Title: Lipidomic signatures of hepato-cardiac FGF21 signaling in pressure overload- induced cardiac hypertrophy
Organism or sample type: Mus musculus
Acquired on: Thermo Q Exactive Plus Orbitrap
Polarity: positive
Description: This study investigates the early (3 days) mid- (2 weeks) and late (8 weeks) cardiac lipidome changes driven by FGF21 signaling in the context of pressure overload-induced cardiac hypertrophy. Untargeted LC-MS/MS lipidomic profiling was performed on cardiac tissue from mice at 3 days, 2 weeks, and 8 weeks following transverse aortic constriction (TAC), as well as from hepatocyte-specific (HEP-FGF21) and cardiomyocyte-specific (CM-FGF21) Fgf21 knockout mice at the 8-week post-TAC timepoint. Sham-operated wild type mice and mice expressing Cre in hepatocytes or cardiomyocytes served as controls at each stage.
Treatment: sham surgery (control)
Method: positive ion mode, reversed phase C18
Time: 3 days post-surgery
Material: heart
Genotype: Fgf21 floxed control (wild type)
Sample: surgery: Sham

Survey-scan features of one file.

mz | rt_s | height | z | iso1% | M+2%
389.3963 | 390 | 1.1e5 | - | - | -
242.2837 | 390 | 1.1e5 | - | - | -
228.1955 | 390 | 1.1e5 | - | - | -
746.5123 | 390 | 1.5e6 | 1 | 49 | 11
204.8547 | 390 | 3.3e5 | - | - | -
845.5249 | 390 | 2.6e5 | - | - | -
204.9771 | 390 | 2.0e5 | - | - | -
204.8521 | 390 | 1.9e5 | - | - | -
204.9829 | 390 | 1.6e5 | - | - | -
815.5401 | 390 | 1.3e5 | - | - | -
208.2705 | 390 | 1.2e5 | - | - | -
482.4045 | 390 | 1.1e5 | - | - | -
205.1054 | 390 | 9.9e4 | - | - | -
205.1034 | 390 | 8.3e4 | - | - | -
208.2681 | 390 | 8.0e4 | - | - | -
286.3098 | 390 | 7.3e4 | - | - | -
634.5402 | 390 | 7.0e4 | - | - | -
854.5638 | 392 | 1.5e6 | 1 | 60 | 20
828.5312 | 392 | 3.7e5 | - | - | -
371.3148 | 392 | 1.7e5 | - | - | -
776.5580 | 392 | 1.6e5 | - | - | -
180.1380 | 392 | 1.2e5 | - | - | -
239.1273 | 392 | 8.5e4 | - | - | -
452.3939 | 393 | 1.2e5 | - | - | -
540.4461 | 393 | 1.1e5 | - | - | -
270.3149 | 393 | 1.0e5 | - | - | -
230.2475 | 393 | 9.8e4 | - | - | -
258.2787 | 393 | 9.7e4 | - | - | -
195.1225 | 393 | 1.9e5 | - | - | -
424.3625 | 393 | 1.0e5 | - | - | -
486.3546 | 393 | 9.3e4 | - | - | -
752.5215 | 394 | 2.5e5 | - | - | -
829.5354 | 394 | 2.4e5 | - | - | -
831.5545 | 394 | 2.2e5 | - | - | -
876.6210 | 394 | 2.0e5 | - | - | -
937.6645 | 394 | 1.8e5 | - | - | -
672.4965 | 394 | 9.9e4 | - | - | -
690.5443 | 394 | 9.4e4 | - | - | -
186.1850 | 394 | 7.8e4 | - | - | -
890.6380 | 395 | 9.7e5 | 1 | 56 | 13
171.1853 | 395 | 8.9e5 | - | - | -
846.5626 | 395 | 2.1e5 | - | - | -
793.7208 | 395 | 1.7e5 | - | - | -
817.5551 | 395 | 1.6e5 | - | - | -
210.1961 | 395 | 1.5e5 | - | - | -
158.1537 | 395 | 1.4e5 | - | - | -
161.1071 | 395 | 1.4e5 | - | - | -
175.1227 | 395 | 1.2e5 | - | - | -
788.5587 | 395 | 1.1e5 | - | - | -
348.2374 | 395 | 8.5e4 | - | - | -
651.4860 | 395 | 8.3e4 | - | - | -
185.9832 | 395 | 7.0e4 | - | - | -
659.4917 | 396 | 1.1e6 | 2 | 82 | -
858.5232 | 396 | 7.1e5 | 1 | 47 | -
652.5376 | 396 | 6.0e5 | 1 | 22 | -
439.9962 | 396 | 5.0e5 | 3 | 90 | -
923.6482 | 396 | 3.3e5 | 1 | 80 | -
810.5589 | 396 | 9.3e4 | - | - | -
164.1068 | 396 | 8.0e4 | - | - | -
328.1959 | 396 | 7.6e4 | - | - | -
774.5437 | 397 | 3.6e5 | - | - | -
792.7157 | 397 | 2.1e5 | - | - | -
890.6153 | 397 | 2.0e5 | 1 | 46 | -
153.1384 | 397 | 1.9e5 | - | - | -
212.2118 | 397 | 1.7e5 | - | - | -
162.0759 | 397 | 1.7e5 | - | - | -
184.1806 | 397 | 1.6e5 | - | - | -
468.3890 | 397 | 1.0e5 | - | - | -
374.3410 | 397 | 7.9e4 | - | - | -
344.2425 | 397 | 7.7e4 | - | - | -
167.1541 | 398 | 1.7e6 | - | - | -
865.6253 | 398 | 9.6e5 | - | - | -
1317.9757 | 398 | 2.5e5 | 1 | 75 | 46
864.6027 | 398 | 2.1e5 | - | - | -
702.5072 | 398 | 1.6e5 | - | - | -
589.5186 | 398 | 1.6e5 | 1 | 48 | -
894.5486 | 398 | 1.6e5 | - | - | -
484.3838 | 398 | 1.6e5 | - | - | -
178.1588 | 398 | 1.5e5 | - | - | -
791.7108 | 398 | 1.1e5 | - | - | -
330.2488 | 398 | 9.8e4 | - | - | -
179.1065 | 398 | 9.2e4 | - | - | -
637.4606 | 398 | 8.2e4 | 2 | 66 | -
536.1652 | 399 | 1.6e6 | 1 | 39 | 26
911.5752 | 399 | 7.3e5 | 1 | 51 | -
850.6051 | 399 | 3.7e5 | - | - | -
816.5530 | 399 | 1.8e5 | - | - | -
939.6785 | 399 | 1.3e5 | - | - | -
364.2323 | 399 | 8.3e4 | - | - | -
332.2061 | 399 | 8.3e4 | - | - | -
226.1797 | 399 | 8.1e4 | - | - | -
909.5455 | 401 | 5.3e5 | 1 | 56 | 45
186.0578 | 401 | 5.2e5 | - | - | -
774.5339 | 401 | 2.4e5 | - | - | -
790.6063 | 401 | 2.2e5 | - | - | -
239.1484 | 401 | 2.2e5 | - | - | -
754.5368 | 401 | 1.8e5 | - | - | -
774.5796 | 401 | 1.6e5 | - | - | -
170.1730 | 401 | 1.5e5 | - | - | -
862.5577 | 401 | 1.5e5 | - | - | -
290.2685 | 401 | 1.3e5 | - | - | -
152.0704 | 401 | 1.3e5 | - | - | -
460.2684 | 401 | 1.2e5 | - | - | -
388.2110 | 401 | 8.9e4 | - | - | -
369.4276 | 401 | 8.9e4 | - | - | -
404.2637 | 401 | 8.5e4 | - | - | -
824.6142 | 401 | 8.2e4 | - | - | -
180.1016 | 401 | 7.4e4 | - | - | -
500.3709 | 401 | 7.3e4 | - | - | -
302.1956 | 401 | 7.2e4 | - | - | -
794.5704 | 402 | 1.3e6 | - | - | -
932.6211 | 402 | 1.2e6 | 1 | 51 | -
645.5448 | 402 | 5.6e5 | 1 | 48 | -
946.6381 | 402 | 5.2e5 | 1 | 57 | -
752.5597 | 402 | 5.2e5 | 1 | 48 | -
884.6148 | 402 | 4.7e5 | 1 | 66 | -
194.1173 | 402 | 4.5e5 | - | - | -
830.5505 | 402 | 4.3e5 | - | - | -
988.6846 | 402 | 3.9e5 | - | - | -
338.3410 | 402 | 2.4e5 | - | - | -
196.1331 | 402 | 1.0e5 | - | - | -
341.3043 | 404 | 8.5e5 | 1 | 22 | -
818.6041 | 404 | 6.8e5 | 1 | 60 | -
804.5918 | 404 | 4.7e5 | 1 | 42 | -
974.6681 | 404 | 4.4e5 | 1 | 70 | -
796.5834 | 404 | 4.1e5 | 1 | 61 | -
583.3235 | 404 | 3.9e5 | - | - | -
603.2923 | 404 | 3.0e5 | - | - | -
872.6806 | 404 | 2.8e5 | - | - | -
603.5347 | 404 | 2.6e5 | - | - | -
361.2729 | 404 | 2.5e5 | - | - | -
740.5584 | 404 | 2.4e5 | - | - | -
794.5954 | 404 | 2.2e5 | - | - | -
222.1121 | 404 | 1.5e5 | - | - | -
494.5650 | 404 | 1.0e5 | - | - | -
651.5343 | 406 | 1.3e6 | - | - | -
786.5019 | 406 | 8.9e5 | 1 | 36 | -
1496.0658 | 406 | 3.7e5 | 1 | 102 | -
778.5381 | 406 | 3.5e5 | - | - | -
415.2107 | 406 | 2.6e5 | - | - | -
659.5437 | 406 | 1.4e5 | - | - | -
851.6259 | 407 | 1.7e6 | 1 | 55 | 23
840.6210 | 407 | 1.5e6 | 1 | 55 | 11
840.5735 | 407 | 6.4e5 | 1 | 80 | -
899.6469 | 407 | 3.2e5 | - | - | -
826.6049 | 407 | 2.8e5 | - | - | -
823.5455 | 407 | 2.5e5 | - | - | -
763.8306 | 407 | 2.4e5 | - | - | -
228.2318 | 407 | 1.4e5 | - | - | -
819.5723 | 407 | 1.4e5 | - | - | -
198.6070 | 407 | 1.2e5 | - | - | -
930.6051 | 409 | 1.6e6 | 1 | 52 | -
865.6419 | 409 | 1.4e6 | - | - | -
913.5789 | 409 | 9.3e5 | 1 | 46 | -
193.3663 | 409 | 8.0e5 | - | - | -
193.3637 | 409 | 5.0e5 | - | - | -
193.4894 | 409 | 4.3e5 | - | - | -
193.4937 | 409 | 3.7e5 | - | - | -
195.7641 | 409 | 3.6e5 | - | - | -
798.5404 | 409 | 3.6e5 | 1 | 47 | -
851.6071 | 409 | 3.0e5 | - | - | -
193.4913 | 409 | 2.8e5 | - | - | -
930.5823 | 409 | 2.4e5 | - | - | -
191.2556 | 409 | 2.4e5 | - | - | -
193.4869 | 409 | 2.2e5 | - | - | -
193.6168 | 409 | 2.1e5 | - | - | -
604.7628 | 409 | 1.9e5 | 3 | 98 | -
191.2533 | 409 | 1.9e5 | - | - | -
193.6146 | 409 | 1.8e5 | - | - | -
300.2011 | 409 | 1.7e5 | - | - | -
169.0856 | 409 | 1.4e5 | - | - | -
183.1013 | 409 | 1.3e5 | - | - | -
623.4795 | 410 | 8.1e5 | 1 | 47 | 38
195.7667 | 410 | 6.0e5 | - | - | -
747.5157 | 410 | 3.6e5 | - | - | -
879.6565 | 410 | 2.7e5 | - | - | -
680.4608 | 410 | 2.3e5 | - | - | -
851.5615 | 410 | 2.2e5 | - | - | -
662.5717 | 410 | 1.4e5 | - | - | -
396.3312 | 410 | 1.3e5 | - | - | -
214.2274 | 410 | 1.2e5 | - | - | -
624.4780 | 411 | 4.1e5 | - | - | -
781.8513 | 411 | 3.1e5 | - | - | -
840.6026 | 411 | 1.7e5 | - | - | -
866.6236 | 412 | 7.1e5 | - | - | -
1486.0232 | 412 | 3.7e5 | - | - | -
818.5657 | 412 | 3.6e5 | - | - | -
150.1275 | 412 | 2.6e5 | - | - | -
419.3147 | 412 | 2.2e5 | - | - | -
804.5502 | 412 | 1.1e6 | 1 | 57 | -
198.9735 | 412 | 1.2e5 | - | - | -
152.0704 | 412 | 8.7e4 | - | - | -
760.5284 | 414 | 1.5e6 | 1 | 61 | 20
551.5029 | 414 | 3.9e5 | - | - | -
658.5405 | 414 | 3.4e5 | - | - | -
198.8537 | 414 | 3.1e5 | - | - | -
184.1805 | 414 | 1.0e5 | - | - | -
167.1540 | 415 | 1.5e6 | - | - | -
768.5919 | 415 | 9.5e5 | 1 | 49 | -
664.4915 | 415 | 2.0e5 | - | - | -
198.8512 | 415 | 1.6e5 | - | - | -
831.5705 | 416 | 1.2e6 | - | - | -
202.2707 | 416 | 2.9e5 | - | - | -
337.2730 | 416 | 1.8e5 | - | - | -
202.2687 | 416 | 1.6e5 | - | - | -
195.1225 | 416 | 1.5e5 | - | - | -
196.6326 | 416 | 1.2e5 | - | - | -
866.6368 | 418 | 1.1e6 | 1 | 61 | 22
880.5681 | 418 | 9.1e5 | 1 | 53 | -
863.5432 | 418 | 4.3e5 | 1 | 52 | -
649.4739 | 418 | 3.2e5 | 1 | 49 | -
717.5909 | 418 | 2.8e5 | - | - | -
341.3043 | 418 | 2.6e5 | - | - | -
199.8685 | 418 | 1.7e5 | - | - | -
526.4303 | 418 | 1.6e5 | - | - | -
468.3890 | 418 | 1.5e5 | - | - | -
649.4942 | 419 | 8.1e5 | 1 | 25 | -
812.5162 | 419 | 7.6e5 | 1 | 65 | -
754.5730 | 419 | 3.3e5 | - | - | -
199.8707 | 419 | 3.2e5 | - | - | -
163.0750 | 419 | 2.4e5 | - | - | -
199.9938 | 419 | 2.1e5 | - | - | -
837.5722 | 419 | 2.1e5 | - | - | -
424.4867 | 419 | 2.1e5 | - | - | -
344.2271 | 419 | 1.8e5 | - | - | -
199.9979 | 419 | 1.6e5 | - | - | -
877.6399 | 420 | 1.3e6 | 1 | 63 | -
891.6568 | 420 | 7.3e5 | 1 | 90 | -
346.3096 | 420 | 1.3e5 | - | - | -
183.1014 | 420 | 1.0e5 | - | - | -
619.4386 | 421 | 5.2e5 | 3 | 93 | -
339.2887 | 421 | 4.3e5 | - | - | -
752.5215 | 421 | 3.2e5 | - | - | -
848.6263 | 421 | 3.1e5 | - | - | -
240.2429 | 421 | 2.1e5 | - | - | -
195.7437 | 421 | 1.3e5 | - | - | -
736.5850 | 422 | 6.7e5 | 1 | 52 | -
567.9103 | 422 | 4.0e5 | 2 | 48 | -
817.6232 | 422 | 3.6e5 | - | - | -
313.2730 | 422 | 3.4e5 | - | - | -
650.4864 | 422 | 2.1e5 | - | - | -
193.5752 | 422 | 1.4e5 | - | - | -
440.3306 | 423 | 2.9e5 | - | - | -
465.0811 | 423 | 2.6e5 | - | - | -
464.8301 | 423 | 2.4e5 | - | - | -
195.7419 | 423 | 1.5e5 | - | - | -
659.4914 | 425 | 5.0e5 | 2 | 71 | -
828.6536 | 425 | 3.4e5 | - | - | -
616.4628 | 425 | 1.5e5 | - | - | -
193.5770 | 426 | 3.7e5 | - | - | -
780.5902 | 426 | 3.4e5 | - | - | -
193.7062 | 426 | 2.0e5 | - | - | -
771.5911 | 426 | 1.9e5 | - | - | -
193.8304 | 426 | 1.8e5 | - | - | -
197.7659 | 426 | 1.2e5 | - | - | -
193.8284 | 426 | 1.2e5 | - | - | -
193.5796 | 427 | 6.3e5 | - | - | -
189.7661 | 427 | 5.5e5 | - | - | -
193.7015 | 427 | 3.4e5 | - | - | -
680.5255 | 427 | 3.4e5 | - | - | -
743.5794 | 427 | 3.2e5 | - | - | -
757.8788 | 427 | 3.2e5 | - | - | -
189.7639 | 427 | 2.8e5 | - | - | -
193.7087 | 427 | 2.5e5 | - | - | -
445.3671 | 427 | 2.2e5 | - | - | -
226.1198 | 427 | 1.9e5 | - | - | -
759.2455 | 428 | 2.1e5 | - | - | -
812.5567 | 429 | 4.6e5 | - | - | -
802.6040 | 429 | 2.8e5 | - | - | -
816.6203 | 430 | 8.0e5 | - | - | -
796.5239 | 430 | 3.5e5 | - | - | -
195.1224 | 430 | 1.5e5 | - | - | -
659.5441 | 430 | 9.2e4 | - | - | -
170.1172 | 430 | 7.0e4 | - | - | -
838.5583 | 431 | 1.8e6 | 1 | 48 | -
781.5553 | 431 | 1.1e6 | - | - | -
690.5076 | 431 | 3.6e5 | 1 | 50 | -
884.6154 | 431 | 2.2e5 | - | - | -
849.6298 | 431 | 1.9e5 | - | - | -
836.5878 | 431 | 1.7e5 | - | - | -
517.8837 | 431 | 1.7e5 | 2 | 85 | -
165.0908 | 431 | 1.5e5 | - | - | -
430.3806 | 433 | 1.2e6 | 1 | 27 | -
429.3721 | 433 | 1.2e6 | - | - | -
865.6497 | 433 | 3.5e5 | 1 | 49 | -
698.5130 | 433 | 2.9e5 | - | - | -
433.3288 | 433 | 2.8e5 | 2 | 68 | -
1482.0865 | 433 | 2.6e5 | 1 | 86 | -
710.5125 | 433 | 2.4e5 | - | - | -
769.5554 | 433 | 2.4e5 | - | - | -
794.5481 | 433 | 1.2e5 | - | - | -
242.2586 | 433 | 9.4e4 | - | - | -
274.1643 | 433 | 8.2e4 | - | - | -
1475.1495 | 434 | 1.5e5 | 1 | 76 | -
355.2834 | 434 | 9.5e4 | - | - | -
865.6256 | 434 | 8.1e4 | - | - | -
327.2524 | 434 | 7.5e4 | - | - | -
192.8507 | 434 | 7.1e4 | - | - | -
867.5648 | 435 | 4.4e5 | 1 | 44 | -
895.6164 | 435 | 3.2e5 | 1 | 43 | -
772.5278 | 435 | 1.7e5 | - | - | -
269.2105 | 435 | 9.6e4 | - | - | -
153.0908 | 435 | 7.8e4 | - | - | -
850.5580 | 436 | 1.2e6 | 1 | 49 | -
937.6627 | 436 | 4.4e5 | 1 | 51 | -
951.6785 | 436 | 2.8e5 | 1 | 46 | -
909.6317 | 436 | 2.0e5 | - | - | -
837.5734 | 436 | 1.4e5 | - | - | -
211.1326 | 436 | 7.2e4 | - | - | -
730.5750 | 437 | 2.6e5 | 1 | 56 | -
212.2118 | 437 | 2.2e5 | - | - | -
161.1071 | 437 | 1.3e5 | - | - | -
748.5848 | 437 | 1.1e5 | - | - | -
192.8523 | 437 | 1.0e5 | - | - | -
297.2418 | 437 | 9.0e4 | - | - | -
600.4685 | 437 | 8.4e4 | - | - | -
858.5399 | 437 | 8.1e4 | - | - | -
662.5722 | 437 | 7.0e4 | - | - | -
843.5689 | 438 | 3.7e5 | 1 | 27 | -
824.5773 | 438 | 2.8e5 | 1 | 39 | -
1498.0818 | 438 | 2.4e5 | 1 | 89 | -
823.5423 | 438 | 1.1e5 | - | - | -
458.4714 | 438 | 1.1e5 | - | - | -
864.6216 | 438 | 1.0e5 | - | - | -
872.5390 | 438 | 8.7e4 | - | - | -
785.3031 | 438 | 8.4e4 | - | - | -
169.1697 | 439 | 1.1e6 | - | - | -
813.5267 | 439 | 1.2e5 | - | - | -
778.5753 | 439 | 1.2e5 | - | - | -
877.6419 | 439 | 1.1e5 | - | - | -
183.0778 | 439 | 9.0e4 | - | - | -
730.5942 | 439 | 7.7e4 | - | - | -
904.5889 | 439 | 7.5e4 | - | - | -
200.5694 | 439 | 7.1e4 | - | - | -
788.5435 | 440 | 1.3e6 | 1 | 53 | -
599.5028 | 440 | 3.8e5 | 1 | 44 | -
1480.0344 | 440 | 3.5e5 | 1 | 85 | 47
878.6374 | 440 | 2.6e5 | 1 | 73 | -
844.6432 | 440 | 1.2e5 | - | - | -
196.1330 | 440 | 1.1e5 | - | - | -
841.6398 | 440 | 1.0e5 | - | - | -
432.2798 | 440 | 9.7e4 | - | - | -
416.2483 | 440 | 8.1e4 | - | - | -
540.4466 | 440 | 7.8e4 | - | - | -
167.1541 | 441 | 1.6e6 | - | - | -
842.6367 | 441 | 7.5e5 | - | - | -
842.5654 | 441 | 6.6e5 | - | - | -
690.5431 | 441 | 3.4e5 | 1 | 51 | -
749.6160 | 441 | 2.3e5 | 1 | 56 | -
762.6005 | 441 | 2.0e5 | 1 | 49 | -
827.6257 | 441 | 1.6e5 | - | - | -
837.0709 | 441 | 1.5e5 | - | - | -
761.5317 | 441 | 9.6e4 | - | - | -
196.2702 | 441 | 7.1e4 | - | - | -
917.6943 | 441 | 7.1e4 | - | - | -
171.1853 | 442 | 8.9e5 | - | - | -
762.5041 | 442 | 3.2e5 | 1 | 44 | -
210.1962 | 442 | 1.5e5 | - | - | -
305.3025 | 442 | 1.4e5 | - | - | -
829.5522 | 442 | 1.2e5 | - | - | -
152.0704 | 442 | 1.2e5 | - | - | -
852.6082 | 442 | 1.1e5 | - | - | -
781.5945 | 442 | 1.1e5 | - | - | -
318.3149 | 442 | 9.3e4 | - | - | -
654.5539 | 442 | 7.9e4 | - | - | -
684.5562 | 442 | 7.2e4 | - | - | -
766.5751 | 443 | 3.7e5 | - | - | -
736.5285 | 443 | 1.8e5 | 1 | 42 | -
558.3840 | 443 | 1.5e5 | 3 | 131 | -
242.2837 | 443 | 1.4e5 | - | - | -
532.8893 | 443 | 1.0e5 | - | - | -
251.1848 | 443 | 7.5e4 | - | - | -
707.5426 | 443 | 7.4e4 | - | - | -
272.1850 | 443 | 6.9e4 | - | - | -
787.5768 | 443 | 6.1e5 | 1 | 15 | -
843.6406 | 443 | 3.8e5 | - | - | -
184.1806 | 443 | 2.0e5 | - | - | -
495.3827 | 443 | 1.2e5 | - | - | -
452.3940 | 443 | 9.0e4 | - | - | -
804.5515 | 444 | 2.9e5 | 1 | 52 | -
828.6209 | 444 | 2.0e5 | 1 | 51 | -
874.6418 | 444 | 1.7e5 | 1 | 75 | -
838.5718 | 444 | 1.7e5 | - | - | -
847.5846 | 444 | 1.5e5 | 1 | 32 | -
790.5216 | 445 | 9.2e5 | 1 | 34 | -
789.5258 | 445 | 2.2e5 | - | - | -
605.5410 | 445 | 2.2e5 | - | - | -
828.5486 | 445 | 1.7e5 | - | - | -
526.4309 | 445 | 1.3e5 | - | - | -
860.5958 | 445 | 1.2e5 | 1 | 61 | -
836.5246 | 445 | 1.2e5 | - | - | -
812.5563 | 445 | 1.1e5 | - | - | -
180.1017 | 445 | 7.7e4 | - | - | -
619.7729 | 446 | 3.0e5 | 3 | 68 | -
300.2010 | 446 | 1.3e5 | - | - | -
924.2688 | 446 | 1.0e5 | 1 | 61 | -
460.2685 | 446 | 1.0e5 | - | - | -
838.0742 | 446 | 9.8e4 | - | - | -
465.0812 | 447 | 1.7e5 | - | - | -
929.6564 | 447 | 1.3e5 | - | - | -
